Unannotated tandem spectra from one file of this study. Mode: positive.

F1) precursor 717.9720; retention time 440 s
102.068=544 / 102.071=573 / 129.092=620 / 133.089=999 / 308.880=511 / 328.885=663 / 377.821=530 / 379.753=511 / 409.021=606 / 426.788=568 / 487.721=582 / 600.373=511 / 626.078=497 / 717.971=563

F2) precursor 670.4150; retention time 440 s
109.076=999 / 115.079=559 / 266.186=629 / 279.186=566 / 287.854=818 / 288.858=779 / 292.874=755 / 322.886=637 / 410.451=991 / 416.276=700 / 457.101=826 / 507.663=723 / 511.798=559 / 622.749=653

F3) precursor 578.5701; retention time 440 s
101.061=573 / 102.068=454 / 102.069=676 / 133.085=315 / 133.087=999 / 133.089=731 / 133.091=343 / 153.101=285 / 153.105=420 / 175.116=353 / 175.118=261 / 177.113=412 / 177.115=387 / 235.159=289

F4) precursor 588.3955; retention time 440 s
102.066=599 / 109.076=679 / 117.093=440 / 133.087=888 / 133.091=433 / 147.103=999 / 175.118=559 / 177.115=621 / 271.185=406 / 275.194=452 / 345.194=427 / 384.253=400 / 416.028=427 / 474.707=590

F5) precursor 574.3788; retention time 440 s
101.068=272 / 102.068=400 / 102.069=844 / 133.087=999 / 133.089=850 / 138.099=363 / 190.115=320 / 221.142=328 / 243.167=264 / 294.203=275 / 315.865=244 / 352.736=239 / 363.245=281 / 434.277=244

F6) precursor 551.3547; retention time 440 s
101.063=320 / 102.069=999 / 133.089=691 / 133.091=374 / 224.906=296 / 251.821=365 / 275.168=310 / 275.832=320 / 302.209=367 / 303.183=410 / 318.880=315 / 326.868=298 / 330.949=334 / 353.437=317

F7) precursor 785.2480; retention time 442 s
102.068=716 / 103.078=656 / 109.076=599 / 124.080=375 / 133.087=999 / 133.089=442 / 146.097=429 / 244.171=249 / 334.228=337 / 406.931=249 / 426.961=224 / 466.299=222 / 779.247=281 / 783.527=230

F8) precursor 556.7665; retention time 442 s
102.069=546 / 103.078=361 / 133.087=400 / 133.089=999 / 147.094=358 / 160.111=391 / 191.129=364 / 209.130=552 / 233.137=331 / 299.712=373 / 354.040=403 / 400.941=328 / 461.945=415 / 468.298=337

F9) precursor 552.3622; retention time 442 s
101.061=999 / 129.094=759 / 131.091=766 / 264.852=493 / 264.932=706 / 292.192=561 / 304.858=658 / 334.720=574 / 344.715=473 / 345.429=546 / 513.340=521 / 523.833=514 / 532.367=498 / 546.021=570

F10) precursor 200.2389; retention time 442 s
116.144=70 / 116.147=50 / 117.151=48 / 200.236=409 / 200.239=999 / 200.241=873

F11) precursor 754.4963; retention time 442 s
102.068=522 / 109.078=387 / 131.107=326 / 133.085=732 / 133.087=337 / 133.089=682 / 133.091=999 / 161.119=384 / 249.175=379 / 358.254=393 / 367.923=362 / 509.680=342 / 528.851=404 / 641.753=396

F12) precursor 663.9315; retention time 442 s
102.069=361 / 103.076=517 / 117.091=221 / 124.082=485 / 133.087=999 / 133.089=289 / 133.091=418 / 147.103=225 / 330.880=253 / 362.234=218 / 379.750=258 / 658.191=224 / 658.693=356 / 663.936=282

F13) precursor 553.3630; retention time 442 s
102.069=673 / 124.084=402 / 129.092=532 / 133.089=999 / 160.113=434 / 219.142=586 / 220.147=427 / 225.820=521 / 246.175=391 / 255.175=438 / 295.207=445 / 306.950=684 / 338.893=413 / 345.740=395

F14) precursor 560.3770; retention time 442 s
124.079=758 / 182.126=582 / 199.776=664 / 261.159=741 / 296.854=818 / 299.851=708 / 328.229=840 / 337.861=599 / 350.230=648 / 355.985=999 / 395.071=609 / 439.784=631 / 449.822=604 / 487.319=604

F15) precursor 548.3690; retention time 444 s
101.061=356 / 109.076=335 / 133.087=999 / 133.089=668 / 147.103=556 / 153.103=310 / 175.116=457 / 177.115=749 / 211.121=301 / 226.152=310 / 322.815=313 / 332.892=324 / 344.234=315 / 401.270=338

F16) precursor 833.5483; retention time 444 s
101.061=296 / 102.068=321 / 103.076=360 / 109.076=577 / 116.086=218 / 124.082=308 / 129.094=221 / 131.093=213 / 133.087=999 / 133.089=735 / 173.123=273 / 263.191=266 / 293.696=302 / 833.552=678

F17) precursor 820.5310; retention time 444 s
101.060=422 / 129.094=417 / 155.102=457 / 177.117=999 / 432.284=457 / 552.368=417 / 577.696=417 / 631.415=402 / 692.919=397 / 818.545=532 / 818.550=778 / 818.880=547 / 820.527=482 / 820.540=387

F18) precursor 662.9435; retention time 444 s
133.087=716 / 177.115=843 / 213.144=737 / 277.159=822 / 349.237=829 / 357.238=744 / 369.039=999 / 377.256=751 / 382.251=680 / 390.039=872 / 433.286=751 / 486.817=765 / 597.128=957 / 659.679=914

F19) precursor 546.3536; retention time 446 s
117.091=558 / 124.082=469 / 133.087=868 / 133.091=999 / 147.103=551 / 153.103=376 / 168.107=751 / 177.115=964 / 177.119=558 / 191.127=510 / 197.129=572 / 221.140=586 / 308.883=420 / 319.205=393

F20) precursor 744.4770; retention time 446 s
102.066=216 / 102.068=577 / 102.069=279 / 102.071=365 / 109.076=414 / 124.082=313 / 124.086=221 / 131.073=203 / 133.085=277 / 133.087=461 / 133.089=999 / 133.091=285 / 177.113=201 / 177.115=232

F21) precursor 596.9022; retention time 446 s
103.076=750 / 103.078=568 / 117.091=553 / 124.080=861 / 133.087=832 / 134.090=587 / 274.181=587 / 289.863=695 / 304.204=539 / 326.205=523 / 357.749=836 / 511.319=550 / 593.385=999 / 594.868=609

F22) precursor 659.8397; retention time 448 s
101.061=810 / 102.068=620 / 102.069=544 / 103.078=470 / 109.076=336 / 109.078=247 / 129.094=242 / 133.087=364 / 133.089=999 / 133.091=465 / 373.249=269 / 379.254=404 / 382.254=293 / 418.058=233

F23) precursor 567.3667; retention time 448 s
102.068=999 / 133.087=399 / 133.089=785 / 147.103=418 / 153.105=501 / 160.113=404 / 167.121=602 / 177.115=760 / 177.117=517 / 219.145=589 / 280.182=402 / 328.223=410 / 336.714=501 / 367.232=391

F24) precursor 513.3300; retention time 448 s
102.069=380 / 103.078=346 / 128.078=371 / 129.092=376 / 129.094=517 / 133.085=290 / 133.087=999 / 177.115=619 / 178.115=376 / 191.132=406 / 266.165=256 / 299.004=218 / 319.208=213 / 407.224=286

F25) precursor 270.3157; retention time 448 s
186.224=87 / 186.230=45 / 270.314=190 / 270.317=911 / 270.319=999

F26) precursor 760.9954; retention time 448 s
101.061=557 / 101.063=343 / 102.069=591 / 103.078=396 / 109.076=387 / 116.084=328 / 129.092=348 / 131.089=442 / 133.085=443 / 133.087=947 / 133.089=999 / 133.091=413 / 147.103=404 / 177.115=401

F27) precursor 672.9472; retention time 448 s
102.068=999 / 102.069=999 / 103.075=559 / 103.078=609 / 109.076=490 / 109.078=618 / 124.084=579 / 129.094=562 / 133.085=623 / 133.087=865 / 133.089=612 / 146.095=445 / 177.113=504 / 177.115=721

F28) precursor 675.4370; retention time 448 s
100.076=500 / 109.076=855 / 133.085=999 / 177.108=396 / 198.133=471 / 231.127=351 / 242.138=462 / 294.187=537 / 337.893=380 / 362.009=388 / 376.891=438 / 432.944=351 / 661.088=471 / 673.186=491

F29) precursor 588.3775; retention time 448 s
101.061=756 / 102.068=657 / 102.069=767 / 133.087=640 / 218.791=999 / 228.131=817 / 246.151=739 / 281.925=651 / 287.943=866 / 300.139=651 / 317.874=684 / 423.016=657 / 570.362=706 / 577.829=723

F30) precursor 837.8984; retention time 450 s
101.061=253 / 102.069=213 / 102.073=217 / 109.076=231 / 133.085=286 / 133.087=590 / 133.089=999 / 154.106=231 / 177.111=241 / 235.156=314 / 271.185=248 / 298.198=246 / 382.251=231 / 521.828=220

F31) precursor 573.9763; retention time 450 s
101.061=372 / 103.076=267 / 109.078=304 / 124.082=352 / 131.089=358 / 133.087=999 / 133.089=545 / 133.091=408 / 158.094=369 / 177.115=476 / 284.190=269 / 381.251=261 / 401.270=270 / 562.382=295

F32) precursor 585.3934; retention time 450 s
101.061=645 / 101.063=559 / 102.069=736 / 103.078=999 / 124.082=677 / 132.092=500 / 133.089=763 / 147.103=562 / 284.166=559 / 315.222=523 / 350.176=515 / 381.881=637 / 398.265=511 / 508.315=527

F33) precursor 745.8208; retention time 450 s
101.058=235 / 102.068=729 / 102.069=523 / 103.076=373 / 109.076=458 / 124.084=416 / 131.071=319 / 131.091=310 / 133.087=999 / 133.089=707 / 146.095=277 / 147.103=274 / 743.503=273 / 743.748=247

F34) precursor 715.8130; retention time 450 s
101.060=343 / 102.068=230 / 102.069=293 / 109.076=235 / 109.078=223 / 117.091=316 / 133.085=236 / 133.087=999 / 133.089=473 / 133.091=488 / 177.115=321 / 387.727=274 / 418.788=235 / 461.826=214

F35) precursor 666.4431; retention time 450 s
102.068=751 / 102.069=583 / 102.071=298 / 103.076=357 / 109.076=356 / 124.080=341 / 133.085=470 / 133.087=999 / 133.089=889 / 191.129=288 / 314.202=328 / 383.250=342 / 416.286=374 / 663.435=302

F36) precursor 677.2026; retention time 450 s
116.083=598 / 124.084=999 / 133.089=612 / 177.117=519 / 245.155=680 / 325.743=519 / 334.725=539 / 397.761=725 / 407.014=578 / 441.974=475 / 525.603=656 / 557.338=573 / 651.042=563 / 653.129=500

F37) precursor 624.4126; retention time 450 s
102.069=389 / 103.076=490 / 103.078=327 / 109.078=441 / 131.073=338 / 133.087=898 / 133.089=999 / 146.093=334 / 147.103=439 / 153.093=362 / 177.115=553 / 343.229=457 / 359.221=375 / 408.766=351

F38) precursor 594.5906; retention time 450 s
101.060=296 / 102.068=319 / 102.069=459 / 103.076=399 / 103.078=746 / 103.079=264 / 109.076=550 / 129.094=264 / 133.085=490 / 133.087=999 / 133.089=545 / 147.105=490 / 177.117=545 / 254.173=330

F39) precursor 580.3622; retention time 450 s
102.069=999 / 115.075=332 / 175.097=375 / 199.111=335 / 216.904=363 / 235.159=500 / 312.680=422 / 355.189=350 / 370.425=369 / 402.255=379 / 431.246=323 / 444.029=348 / 472.101=388 / 564.610=326

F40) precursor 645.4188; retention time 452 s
99.081=221 / 102.068=540 / 102.069=419 / 102.071=192 / 103.078=265 / 109.076=336 / 116.084=251 / 124.084=191 / 133.089=999 / 133.091=196 / 349.981=173 / 407.467=179 / 437.795=173 / 639.681=201

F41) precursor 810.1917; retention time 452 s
101.061=230 / 102.069=320 / 103.076=214 / 109.078=308 / 117.093=197 / 133.085=214 / 133.087=999 / 133.089=815 / 133.091=198 / 138.097=230 / 177.113=195 / 808.535=334 / 808.539=219 / 808.544=343

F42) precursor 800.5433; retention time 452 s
102.071=513 / 117.091=495 / 118.097=384 / 133.089=999 / 133.096=453 / 147.105=620 / 161.123=430 / 292.195=439 / 336.741=379 / 362.255=398 / 545.999=439 / 596.055=416 / 800.543=675 / 800.552=587

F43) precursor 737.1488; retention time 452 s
102.068=300 / 103.076=463 / 109.075=300 / 131.087=354 / 131.093=300 / 133.089=999 / 177.115=409 / 177.117=403 / 210.146=386 / 301.704=302 / 430.298=311 / 431.955=351 / 439.771=294 / 732.487=357

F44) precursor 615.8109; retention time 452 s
101.061=254 / 102.068=514 / 102.069=664 / 103.076=202 / 109.075=234 / 109.076=222 / 109.078=413 / 131.091=404 / 133.087=999 / 133.089=627 / 147.103=261 / 168.109=331 / 347.915=213 / 364.240=255

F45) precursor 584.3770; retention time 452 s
102.068=507 / 102.069=580 / 109.076=492 / 131.089=999 / 133.087=612 / 133.089=607 / 134.097=502 / 259.163=481 / 266.160=580 / 322.224=544 / 324.236=497 / 325.215=565 / 330.204=502 / 446.951=633

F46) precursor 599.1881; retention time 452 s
101.060=217 / 101.061=393 / 102.068=291 / 102.069=612 / 103.076=278 / 109.075=258 / 124.084=286 / 133.087=404 / 133.089=999 / 147.103=382 / 177.113=207 / 343.238=198 / 367.750=290 / 375.258=243

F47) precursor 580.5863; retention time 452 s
102.068=994 / 103.076=548 / 103.078=383 / 133.087=999 / 153.101=328 / 177.111=349 / 265.830=330 / 268.853=501 / 286.197=341 / 352.982=351 / 397.846=372 / 432.294=420 / 453.947=328 / 484.999=333

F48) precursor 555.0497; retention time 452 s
101.060=271 / 101.061=412 / 102.069=358 / 129.094=193 / 133.085=205 / 133.087=390 / 133.089=999 / 177.115=234 / 177.117=256 / 288.853=204 / 319.716=247 / 328.229=217 / 336.732=229 / 427.288=236

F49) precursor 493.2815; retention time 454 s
120.082=450 / 120.084=999 / 120.085=396 / 199.147=120 / 247.148=108 / 248.153=108 / 295.147=217 / 346.216=232 / 346.219=199 / 394.223=110 / 394.229=111 / 395.215=108 / 465.280=123 / 465.290=138

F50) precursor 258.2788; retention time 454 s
114.128=121 / 240.266=103 / 240.275=108 / 241.276=94 / 258.279=565 / 258.281=999

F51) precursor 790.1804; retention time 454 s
102.069=310 / 103.076=547 / 103.078=545 / 109.075=298 / 109.076=754 / 129.092=298 / 131.066=308 / 133.087=999 / 133.089=686 / 177.115=462 / 191.132=376 / 298.873=308 / 411.255=346 / 515.619=308

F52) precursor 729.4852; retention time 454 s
101.061=620 / 101.063=598 / 102.068=517 / 102.069=422 / 103.076=525 / 103.079=325 / 109.078=346 / 131.091=375 / 133.087=721 / 133.089=999 / 353.250=375 / 362.899=266 / 408.782=325 / 577.054=264

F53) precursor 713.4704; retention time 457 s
101.061=424 / 109.076=308 / 133.089=999 / 147.105=651 / 319.199=328 / 387.932=312 / 390.242=547 / 426.785=376 / 431.299=488 / 459.981=416 / 501.331=440 / 515.336=491 / 634.413=352 / 706.824=284

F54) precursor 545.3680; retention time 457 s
103.076=437 / 116.086=658 / 133.087=443 / 133.089=999 / 177.113=469 / 177.115=670 / 189.133=565 / 249.841=414 / 255.170=411 / 263.847=387 / 292.874=623 / 327.963=431 / 339.731=387 / 359.290=428

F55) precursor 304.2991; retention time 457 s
212.240=114 / 213.903=8 / 304.303=999

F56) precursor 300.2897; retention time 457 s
102.058=220 / 300.292=999

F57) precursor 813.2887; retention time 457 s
102.069=597 / 103.078=351 / 109.076=402 / 117.091=472 / 131.109=328 / 133.087=999 / 134.092=355 / 241.156=351 / 308.713=351 / 378.928=492 / 387.226=394 / 387.264=371 / 519.063=386 / 675.932=320

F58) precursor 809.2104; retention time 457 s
102.068=295 / 102.069=198 / 103.076=190 / 109.076=281 / 129.092=257 / 129.094=295 / 131.091=184 / 133.087=999 / 133.089=400 / 133.091=247 / 138.096=182 / 138.099=225 / 809.209=372 / 809.213=167

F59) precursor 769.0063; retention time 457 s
99.079=532 / 101.063=675 / 102.069=522 / 109.076=564 / 129.092=796 / 177.115=999 / 270.184=476 / 364.249=453 / 417.267=472 / 431.059=472 / 444.802=671 / 470.821=453 / 605.600=467 / 654.409=504

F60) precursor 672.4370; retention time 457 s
133.091=999 / 250.158=655 / 273.190=572 / 284.198=727 / 318.880=799 / 326.208=577 / 344.231=577 / 380.230=638 / 403.444=827 / 427.088=655 / 436.674=655 / 448.098=855 / 666.410=660 / 670.197=682

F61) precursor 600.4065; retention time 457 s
102.069=888 / 103.076=999 / 103.079=460 / 124.084=552 / 129.092=485 / 129.094=811 / 133.085=496 / 133.091=653 / 235.159=545 / 339.900=416 / 342.235=465 / 345.890=421 / 397.254=387 / 436.093=429

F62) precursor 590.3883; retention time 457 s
101.060=199 / 101.061=210 / 102.066=219 / 133.087=999 / 133.089=392 / 224.134=200 / 310.226=200 / 316.211=206 / 320.955=200 / 327.971=212 / 338.233=198 / 372.252=223 / 419.254=218 / 453.291=212

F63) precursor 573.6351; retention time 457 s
101.060=523 / 101.061=443 / 102.071=443 / 103.078=556 / 111.074=454 / 133.087=831 / 133.089=999 / 133.091=457 / 274.194=549 / 283.166=435 / 325.863=498 / 438.787=476 / 443.291=472 / 566.873=597

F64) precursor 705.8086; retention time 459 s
101.061=616 / 102.069=519 / 103.076=340 / 117.093=367 / 129.092=614 / 129.094=728 / 133.087=930 / 133.089=999 / 700.469=580 / 700.473=316 / 700.799=400 / 702.126=314 / 705.812=414 / 705.816=905

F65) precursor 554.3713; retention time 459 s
101.060=508 / 102.069=999 / 109.076=567 / 118.085=449 / 133.089=779 / 133.091=572 / 140.088=724 / 168.109=504 / 191.129=593 / 218.151=470 / 235.156=724 / 264.181=500 / 389.758=474 / 425.281=538

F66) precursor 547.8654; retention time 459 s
115.075=349 / 133.087=999 / 160.113=355 / 177.115=727 / 187.780=418 / 197.129=382 / 204.139=428 / 217.121=362 / 235.154=359 / 255.172=372 / 261.141=538 / 309.208=431 / 325.717=342 / 371.061=335

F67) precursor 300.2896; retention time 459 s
239.240=137 / 286.267=28 / 300.289=487 / 300.292=999

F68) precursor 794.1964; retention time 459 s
102.065=504 / 102.066=338 / 103.079=255 / 109.076=271 / 124.082=307 / 129.092=327 / 133.087=999 / 133.089=255 / 147.102=346 / 307.210=285 / 488.321=349 / 527.358=235 / 794.202=235 / 794.206=351

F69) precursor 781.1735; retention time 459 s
103.076=833 / 131.077=429 / 131.091=368 / 132.093=392 / 133.085=409 / 133.087=817 / 133.089=999 / 133.092=412 / 146.097=396 / 425.940=425 / 504.669=400 / 515.831=449 / 779.499=469 / 779.573=465

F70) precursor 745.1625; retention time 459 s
101.063=285 / 102.068=304 / 102.069=240 / 109.076=348 / 109.078=211 / 124.082=294 / 124.084=310 / 129.092=215 / 133.085=468 / 133.087=999 / 133.089=416 / 133.091=264 / 177.113=291 / 177.117=251

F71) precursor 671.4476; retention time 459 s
101.060=227 / 103.076=202 / 103.078=196 / 124.082=232 / 129.092=203 / 133.087=327 / 133.089=999 / 177.115=216 / 191.132=194 / 285.201=221 / 333.954=163 / 420.038=276 / 669.710=220 / 671.445=169

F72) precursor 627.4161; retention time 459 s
101.060=410 / 102.065=393 / 102.068=550 / 102.069=420 / 133.089=999 / 133.091=594 / 191.129=371 / 281.188=356 / 328.707=366 / 360.240=341 / 371.855=368 / 391.070=346 / 440.275=376 / 471.089=339

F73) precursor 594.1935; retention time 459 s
102.069=435 / 102.071=623 / 109.078=531 / 124.082=370 / 124.084=900 / 133.087=396 / 133.089=999 / 134.090=345 / 165.113=474 / 177.111=409 / 177.115=623 / 177.117=343 / 221.805=334 / 226.147=492

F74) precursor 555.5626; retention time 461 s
109.076=400 / 127.078=999 / 153.103=449 / 182.126=526 / 191.129=743 / 241.160=434 / 242.170=439 / 250.156=434 / 254.176=430 / 264.181=396 / 271.182=521 / 332.898=405 / 350.174=709 / 453.264=430

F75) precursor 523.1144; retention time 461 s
103.076=446 / 109.076=726 / 124.082=719 / 133.085=999 / 133.089=988 / 133.091=400 / 165.074=414 / 219.142=521 / 240.163=446 / 283.166=429 / 305.951=443 / 312.211=489 / 446.310=421 / 505.014=404

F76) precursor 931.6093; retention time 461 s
101.061=999 / 103.076=473 / 104.078=585 / 109.078=537 / 113.062=559 / 124.084=510 / 129.090=526 / 129.092=478 / 131.111=714 / 133.092=467 / 147.103=623 / 173.102=462 / 857.042=500 / 931.619=462

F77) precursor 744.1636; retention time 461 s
101.060=305 / 101.061=207 / 102.069=426 / 103.078=337 / 109.076=317 / 124.080=208 / 124.082=249 / 129.092=294 / 133.087=939 / 133.089=999 / 147.103=210 / 177.117=223 / 357.919=222 / 742.491=211

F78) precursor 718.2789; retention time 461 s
101.061=181 / 101.063=208 / 102.068=263 / 102.069=356 / 109.078=186 / 124.082=279 / 124.084=183 / 129.090=146 / 129.092=166 / 133.087=999 / 133.089=397 / 133.091=185 / 147.102=156 / 416.038=145

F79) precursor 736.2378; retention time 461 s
101.060=289 / 109.076=576 / 117.093=262 / 124.080=240 / 124.084=301 / 129.090=289 / 129.094=246 / 133.087=648 / 133.089=999 / 177.111=239 / 394.248=320 / 395.756=328 / 581.306=262 / 669.084=240

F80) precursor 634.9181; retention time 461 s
101.060=286 / 101.061=333 / 102.068=304 / 102.069=473 / 103.076=289 / 103.079=328 / 124.084=262 / 131.087=274 / 131.089=289 / 133.085=300 / 133.087=860 / 133.089=999 / 133.091=412 / 147.105=315

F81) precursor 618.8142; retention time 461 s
101.058=307 / 102.069=435 / 103.076=479 / 103.078=415 / 109.075=341 / 109.078=788 / 133.087=483 / 133.089=999 / 328.223=341 / 329.834=328 / 337.730=323 / 357.002=330 / 386.763=509 / 441.937=325

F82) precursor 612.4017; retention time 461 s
101.061=506 / 103.076=776 / 133.087=716 / 133.089=999 / 147.102=398 / 147.103=546 / 173.119=403 / 289.866=508 / 345.734=436 / 345.737=891 / 447.790=433 / 450.526=411 / 470.804=441 / 610.412=516

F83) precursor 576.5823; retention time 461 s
102.071=302 / 103.078=356 / 117.091=415 / 133.087=243 / 133.089=999 / 133.091=396 / 190.124=323 / 191.129=277 / 205.145=236 / 221.137=280 / 239.128=221 / 262.911=223 / 278.196=308 / 371.240=236

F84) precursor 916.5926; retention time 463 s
102.071=416 / 115.075=240 / 115.077=222 / 124.084=329 / 133.085=196 / 133.087=999 / 133.089=514 / 133.091=167 / 133.092=387 / 147.102=234 / 153.105=193 / 173.119=217 / 177.115=219 / 749.150=240

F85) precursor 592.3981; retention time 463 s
101.063=444 / 109.076=468 / 129.092=481 / 133.085=754 / 133.087=999 / 177.115=599 / 244.831=474 / 269.847=444 / 326.953=478 / 351.977=437 / 356.733=501 / 358.969=740 / 371.258=441 / 389.905=471

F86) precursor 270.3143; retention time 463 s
186.224=28 / 270.314=650 / 270.317=999

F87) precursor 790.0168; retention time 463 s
101.061=426 / 103.075=358 / 109.078=999 / 133.087=990 / 133.089=587 / 133.091=843 / 147.105=331 / 178.115=272 / 219.142=245 / 279.698=238 / 358.233=265 / 509.673=263 / 694.497=306 / 735.776=329

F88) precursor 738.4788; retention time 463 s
101.060=183 / 102.069=516 / 103.076=170 / 109.076=262 / 109.080=179 / 116.086=186 / 129.094=234 / 129.096=188 / 133.087=513 / 133.089=999 / 249.175=150 / 442.785=166 / 456.314=168 / 736.809=163

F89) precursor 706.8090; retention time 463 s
101.060=591 / 101.063=403 / 102.068=241 / 103.076=241 / 103.078=261 / 117.091=242 / 124.082=328 / 124.084=288 / 133.087=722 / 133.089=999 / 323.721=232 / 363.248=241 / 412.275=295 / 655.768=242

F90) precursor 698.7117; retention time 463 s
102.068=383 / 129.094=442 / 133.087=999 / 133.089=734 / 191.129=560 / 360.240=540 / 392.096=422 / 398.268=472 / 406.023=410 / 442.286=531 / 448.031=387 / 455.865=393 / 628.389=377 / 642.999=511

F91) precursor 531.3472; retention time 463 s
102.069=686 / 124.084=999 / 177.117=620 / 247.153=585 / 263.824=661 / 277.182=540 / 284.204=560 / 294.203=600 / 299.851=631 / 310.209=560 / 325.215=600 / 347.726=570 / 483.994=540 / 499.305=631

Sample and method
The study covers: Penicillium atramentosum, Vibrio cholerae O1 biovar El Tor
MS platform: timsTOF fleX
Preparation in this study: LC-TIMS-MS/MS and MALDI-TIMS-qTOF imaging on a timsTOF fleX; samples at 1 mg/mL in methanol.
Method: timsTOF fleX
Dataset: TIMSCONVERT Raw Data LC-TIMS-MS/MS MALDI-TIMS-qTOF-DD MAALDI-TIMS-qTOF-IMS
Accession: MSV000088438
